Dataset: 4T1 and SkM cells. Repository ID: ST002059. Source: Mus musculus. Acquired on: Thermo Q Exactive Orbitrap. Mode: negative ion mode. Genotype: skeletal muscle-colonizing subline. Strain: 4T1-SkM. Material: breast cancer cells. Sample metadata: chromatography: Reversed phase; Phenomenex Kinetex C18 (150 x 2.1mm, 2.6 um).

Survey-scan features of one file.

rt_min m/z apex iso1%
3.82 180.940 3.5e5 -
3.82 278.870 3.2e5 -
3.82 240.907 3.1e5 -
3.82 236.916 2.4e5 -
3.82 318.885 1.6e5 23
3.82 239.911 1.0e5 -
3.82 76.969 1.0e5 -
3.82 114.935 1.4e6 2
3.82 178.944 7.6e5 -
3.82 354.852 1.6e5 27
3.82 258.918 1.3e5 -
3.82 74.023 1.0e5 -
3.84 134.893 4.5e6 -
3.84 96.968 3.3e6 -
3.84 136.891 1.5e6 -
3.84 221.121 7.3e5 8
3.84 135.894 5.2e5 -
3.84 78.958 4.4e5 -
3.84 132.899 2.1e5 -
3.84 137.891 1.7e5 -
3.84 194.946 1.4e5 -
3.84 176.935 1.1e5 -
3.85 239.077 5.7e5 -
3.85 196.894 3.0e5 -
3.85 174.946 2.5e5 -
3.85 299.099 2.5e5 7
3.85 274.879 1.2e5 -
3.87 161.099 1.2e5 8
3.88 272.883 1.0e5 -
3.96 191.019 1.5e5 -
4.04 294.831 6.8e5 -
4.07 217.853 2.3e5 -
4.07 295.831 1.8e5 -
4.11 216.853 1.0e6 -
4.11 214.859 1.0e5 -
4.12 194.905 1.6e6 -
4.12 195.905 2.6e5 7
4.17 106.040 9.9e5 5
4.23 91.029 1.1e5 -
4.27 127.000 6.3e5 3
4.27 141.016 4.4e5 4
4.28 136.050 1.4e5 -
4.28 91.029 1.1e5 -
4.58 74.023 1.2e5 -
